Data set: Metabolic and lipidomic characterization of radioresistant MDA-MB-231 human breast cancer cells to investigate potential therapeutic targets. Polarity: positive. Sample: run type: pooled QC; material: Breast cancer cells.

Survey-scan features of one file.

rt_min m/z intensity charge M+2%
0.23 703.5 2.4e4 - -
0.23 612.8 2.0e4 - -
0.23 959.9 1.9e4 - -
0.23 592.1 1.7e4 - -
0.23 746.7 3.3e4 - -
0.23 532.1 3.1e4 - -
0.23 814.6 2.6e4 - -
0.23 806.4 2.0e4 - -
0.23 718.0 1.7e4 - -
0.23 960.5 2.6e4 1 -
0.23 822.4 2.4e4 - -
0.23 707.7 1.9e4 - -
0.23 896.8 1.9e4 - -
0.23 564.3 2.8e4 - -
0.23 986.2 2.6e4 - -
0.23 799.4 2.3e4 - -
0.23 680.2 2.0e4 - -
0.23 623.4 1.9e4 - -
0.23 791.5 1.8e4 - -
0.23 640.4 1.8e4 - -
0.23 733.5 3.3e4 - -
0.23 721.3 2.5e4 - -
0.23 704.5 2.4e4 - -
0.23 1036.0 2.3e4 - -
0.23 932.4 1.9e4 - -
0.24 734.5 3.1e4 - -
0.24 718.6 2.5e4 - -
0.24 1034.1 2.0e4 - -
0.24 640.9 1.9e4 - -
0.24 671.1 1.8e4 - -
0.24 1039.7 1.8e4 - -
0.24 610.5 3.7e4 1 -
0.24 825.8 1.9e4 - -
0.24 596.3 1.8e4 - -
0.24 762.6 3.2e4 - -
0.24 816.5 3.1e4 - -
0.24 820.7 2.7e4 - -
0.24 504.6 2.3e4 - -
0.24 706.5 2.2e4 - -
0.24 630.9 1.9e4 - -
0.24 734.7 3.1e4 - -
0.24 834.4 2.3e4 1 -
0.24 598.7 2.2e4 - -
0.24 894.6 2.1e4 - -
0.24 826.4 1.9e4 - -
0.24 597.0 1.9e4 - -
0.24 752.6 1.8e4 - -
0.24 758.3 3.2e4 - -
0.24 768.7 2.6e4 - -
0.24 577.4 2.5e4 - -
0.24 616.3 2.2e4 - -
0.24 624.9 2.1e4 - -
0.24 522.1 1.8e4 - -
0.24 835.8 1.7e4 - -
0.25 815.1 2.6e4 - -
0.25 747.5 2.5e4 - -
0.25 577.0 2.4e4 - -
0.25 533.3 1.8e4 - -
0.25 1071.5 1.8e4 - -
0.25 825.0 2.5e4 - -
0.25 685.0 2.1e4 - -
0.25 1168.3 2.0e4 1 -
0.25 762.1 3.3e4 - -
0.25 746.5 3.1e4 - -
0.25 592.7 3.0e4 - -
0.25 808.9 2.0e4 - -
0.25 613.3 1.9e4 - -
0.25 684.1 2.4e4 - -
0.25 719.7 2.1e4 - -
0.25 686.1 2.0e4 - -
0.25 769.5 2.0e4 - -
0.25 639.6 1.9e4 - -
0.25 1026.1 1.8e4 - -
0.25 782.9 2.6e4 - -
0.25 685.1 2.0e4 - -
0.25 631.4 2.0e4 1 -
0.25 1040.4 1.8e4 - -
0.25 485.1 1.8e4 - -
0.25 624.4 1.7e4 - -
0.26 798.5 2.3e4 - -
0.26 811.5 2.3e4 1 -
0.26 780.7 2.1e4 - -
0.26 596.7 2.1e4 - -
0.26 986.7 2.0e4 - -
0.26 784.5 3.2e4 - -
0.26 627.2 2.8e4 - -
0.26 615.0 2.6e4 - -
0.26 1034.6 2.1e4 - -
0.26 735.7 2.1e4 - -
0.26 774.8 2.1e4 - -
0.26 575.2 2.1e4 - -
0.26 824.2 2.0e4 - -
0.26 522.6 1.9e4 - -
0.26 1156.4 1.8e4 - -
0.26 776.5 2.2e4 - -
0.26 626.1 2.1e4 - -
0.26 1025.4 2.0e4 - -
0.26 633.0 1.9e4 - -
0.26 1016.3 1.7e4 - -
0.27 748.5 2.6e4 - -
